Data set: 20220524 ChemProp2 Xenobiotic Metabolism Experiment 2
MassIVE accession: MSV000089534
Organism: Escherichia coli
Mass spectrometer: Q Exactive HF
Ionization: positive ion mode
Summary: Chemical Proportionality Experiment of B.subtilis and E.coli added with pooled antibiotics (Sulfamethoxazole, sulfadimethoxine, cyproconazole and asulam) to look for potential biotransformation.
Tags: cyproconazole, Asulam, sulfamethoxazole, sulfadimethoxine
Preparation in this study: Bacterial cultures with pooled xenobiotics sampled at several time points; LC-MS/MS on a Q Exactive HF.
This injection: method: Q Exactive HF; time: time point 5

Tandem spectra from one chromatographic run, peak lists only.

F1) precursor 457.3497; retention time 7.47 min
184.8885 103
252.8787 58
303.3265 230
457.3503 999

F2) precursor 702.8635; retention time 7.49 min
90.9771 712
158.9640 640
226.9513 999
303.3402 38
362.9264 58

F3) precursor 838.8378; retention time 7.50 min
90.9771 488
158.9640 547
226.9512 999
294.9390 54
303.3110 33
303.3511 26
362.9265 194
430.9131 42

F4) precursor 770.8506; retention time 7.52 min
90.9771 605
158.9640 530
226.9512 999
294.9371 38
303.3270 43
362.9255 90

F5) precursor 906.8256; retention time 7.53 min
90.9771 431
158.9639 456
226.9513 999
294.9380 44
303.3259 23
362.9266 175
430.9116 72
430.9759 24

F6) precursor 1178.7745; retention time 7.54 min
90.9771 225
101.9469 30
158.9640 400
189.8108 33
226.9515 999
294.9362 70
303.3288 99
362.9259 324
427.2938 37
430.9141 334
498.9004 53
531.8010 37
566.8962 38
843.9953 31

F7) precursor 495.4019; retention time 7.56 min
55.0432 55
74.0967 40
78.0298 41
134.1232 61
300.8100 47
303.3374 79
495.4013 999

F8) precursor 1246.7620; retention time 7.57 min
90.9770 133
158.9640 309
224.8624 94
226.9510 999
294.9383 68
362.9261 312
393.4807 33
430.9136 390
471.5752 39
498.8970 82
524.5615 40
566.8895 57

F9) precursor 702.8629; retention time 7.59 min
90.9770 624
158.9639 553
226.9512 999
294.9383 29
303.3253 33
362.9267 45

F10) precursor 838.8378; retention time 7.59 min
90.9770 400
158.9639 447
226.9512 999
294.9387 51
303.3190 40
362.9250 166
430.9115 51

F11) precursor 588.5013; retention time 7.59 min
56.9040 40
57.0707 110
74.0970 999
201.2353 33
310.2319 35

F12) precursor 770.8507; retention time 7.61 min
90.9770 680
158.9639 580
226.9511 999
294.9376 47
303.3187 30
362.9264 99

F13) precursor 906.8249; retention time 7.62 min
90.9770 398
158.9640 478
226.9512 999
226.9889 20
294.9377 50
303.3127 22
362.9259 193
430.9144 70

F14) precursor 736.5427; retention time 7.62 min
57.0705 146
74.0970 999
90.9769 52
161.0871 26
218.0293 24
226.9523 53
303.3260 40
327.0776 36
383.1389 53
439.2024 75
459.2189 24
460.9501 25
495.2652 80
551.3223 57
607.3843 32

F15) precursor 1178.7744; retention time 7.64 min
90.9770 267
153.0130 25
158.9640 442
226.9513 999
226.9743 27
294.9380 65
303.3248 107
362.9267 319
430.9133 303
470.3402 30
498.8999 43
566.8902 36

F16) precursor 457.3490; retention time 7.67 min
119.1292 44
184.8881 111
303.3403 104
431.7487 49
457.3511 999

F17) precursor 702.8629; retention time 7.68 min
90.9771 695
158.9639 572
226.9513 999
303.3443 28
362.9247 38

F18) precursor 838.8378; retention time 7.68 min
90.9771 499
158.9640 458
226.9512 999
294.9397 49
362.9263 186
430.9133 56

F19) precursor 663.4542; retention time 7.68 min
55.0282 40
55.0310 35
57.0706 289
136.0615 425
136.1095 32
137.0650 67
158.9791 29
168.1151 38
205.1531 34
224.8529 96
290.3570 34
327.0777 402
383.1402 535
439.2023 685
495.2650 999
551.3280 344
607.3880 72

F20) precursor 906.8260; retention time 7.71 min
90.9770 414
158.9640 489
226.9513 999
294.9392 64
303.3116 31
303.3477 28
362.9263 173
430.9136 77

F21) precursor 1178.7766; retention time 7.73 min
90.9771 232
107.0980 23
158.9640 411
226.9512 999
226.9766 53
294.9393 45
303.3177 66
303.3518 24
362.9255 265
378.9627 22
430.9138 298
463.6596 24
498.9027 59
509.2784 21
566.8857 29
1075.0295 29
1162.9066 24

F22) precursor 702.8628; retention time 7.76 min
90.9771 724
158.9640 601
226.9512 999
294.9382 23
303.3203 28
362.9278 50

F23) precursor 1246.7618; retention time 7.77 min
90.9770 187
106.8584 27
158.9640 338
224.8596 62
226.9513 999
272.1825 28
294.9367 34
362.9255 338
430.9144 319
498.9021 57
566.8844 48

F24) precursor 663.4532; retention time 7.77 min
55.0281 37
57.0706 228
136.0616 139
147.1166 24
251.0463 39
303.3302 45
307.1083 24
327.0776 377
383.1403 442
439.2032 625
495.2656 999
551.3280 370
607.3927 73

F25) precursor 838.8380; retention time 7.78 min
90.9771 488
158.9640 529
226.9513 999
294.9379 56
362.9258 173
430.9117 49

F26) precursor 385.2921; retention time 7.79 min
174.9839 53
224.8658 152
385.2921 999

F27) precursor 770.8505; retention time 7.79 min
90.9771 598
158.9639 591
226.9512 999
294.9384 35
303.3370 33
362.9249 72

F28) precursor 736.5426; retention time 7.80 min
57.0705 133
74.0970 999
218.1051 23
327.0781 21
383.1399 41
439.2026 61
495.2654 102
551.3284 56
607.3880 35

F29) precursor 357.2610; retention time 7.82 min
60.0756 43
188.2035 43
217.9104 396
217.9357 115
263.3283 45
303.3309 73
350.9914 55
357.2603 999

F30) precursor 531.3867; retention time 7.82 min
59.0416 66
90.9768 170
158.9641 100
224.8523 131
224.8733 52
531.3862 999

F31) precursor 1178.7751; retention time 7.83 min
90.9771 272
158.9639 408
218.7851 186
226.9513 999
280.8412 22
294.9377 61
303.3158 27
362.9258 299
412.0294 26
430.9126 330
498.8984 64

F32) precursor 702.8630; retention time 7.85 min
90.9771 642
158.9640 589
226.9512 999
303.3165 26
362.9252 40

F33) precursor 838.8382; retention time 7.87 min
90.9770 459
158.9640 480
226.9513 999
294.9384 46
303.3435 30
362.9254 170
430.9138 52

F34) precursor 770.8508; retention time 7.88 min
90.9771 613
158.9640 542
226.9513 999
294.9387 26
303.3227 36
362.9272 95

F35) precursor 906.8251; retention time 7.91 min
90.9771 426
158.9640 472
226.9513 999
294.9384 44
362.9262 198
430.9142 68

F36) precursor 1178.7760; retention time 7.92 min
90.9771 282
158.9639 414
161.9013 25
221.0270 94
226.9512 999
226.9718 23
294.9373 66
303.3278 26
362.9256 365
430.9129 300
498.8972 57
566.8854 34
784.1055 23

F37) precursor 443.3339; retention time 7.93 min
54.5953 24
57.5582 28
218.4880 127
218.5146 142
340.7942 30
443.3344 999

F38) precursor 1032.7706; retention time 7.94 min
80.9482 178
86.8877 42
90.9771 336
158.9643 336
216.9228 445
226.9260 92
226.9511 999
303.3397 121
352.8973 291
362.9245 128
420.8846 225
430.9109 58
721.1145 45

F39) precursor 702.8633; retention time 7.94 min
90.9771 689
158.9640 614
226.9513 999
303.3307 32
362.9259 52

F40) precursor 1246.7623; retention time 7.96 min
90.9771 183
158.9642 276
224.8568 25
224.8784 22
226.9513 999
246.8880 20
294.9394 72
362.9262 263
430.9131 342
498.8997 80
566.8829 28

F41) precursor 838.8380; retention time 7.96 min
90.9771 458
158.9640 476
226.9512 999
294.9378 55
362.9258 182
430.9129 60

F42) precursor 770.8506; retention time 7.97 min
90.9771 616
158.9641 534
226.9514 999
294.9388 33
362.9262 96

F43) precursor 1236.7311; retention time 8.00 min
90.9771 269
109.9189 29
158.9642 393
216.9006 40
216.9227 544
224.8624 89
226.9514 999
250.1469 33
294.9373 67
352.8979 292
358.0156 29
362.9252 122
420.8846 409
430.9138 159
488.8685 108
498.8938 36
556.8563 112
566.8798 49
594.3476 35
603.0933 33
624.8409 60
632.5414 34
943.6386 34

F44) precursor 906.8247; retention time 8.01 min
90.9771 452
158.9640 512
226.9513 999
294.9384 47
362.9259 206
430.9134 85

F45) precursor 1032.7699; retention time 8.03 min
80.9484 207
90.9771 390
158.9640 428
216.9225 575
226.9512 999
294.9384 57
303.3168 45
352.8972 270
362.9259 125
420.8853 216
430.9126 68
488.8714 61

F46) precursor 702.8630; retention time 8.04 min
90.9771 723
158.9640 622
226.9512 999
294.9388 24
362.9257 52

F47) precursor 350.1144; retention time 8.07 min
121.9659 24
138.9926 21
186.9926 25
210.0089 40
227.0352 102
228.0194 95
229.0144 107
245.0443 22
251.0348 34
268.0614 999
309.0881 136

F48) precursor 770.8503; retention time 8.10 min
90.9770 556
158.9639 559
226.9512 999
294.9389 34
362.9261 93

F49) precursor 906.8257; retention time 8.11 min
90.9770 378
158.9641 419
220.8884 87
226.9513 999
294.9403 40
362.9265 195
430.9125 60

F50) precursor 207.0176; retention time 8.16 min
84.9462 21
115.9643 999
116.9722 101
124.0868 25
133.9747 546
142.9751 29
148.0867 25
156.9905 66
165.1134 56
165.9911 34
184.0015 131

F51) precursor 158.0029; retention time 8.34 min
72.0814 38
78.9976 91
97.0080 374
106.9922 229
113.0599 35
125.0026 999
148.0181 46
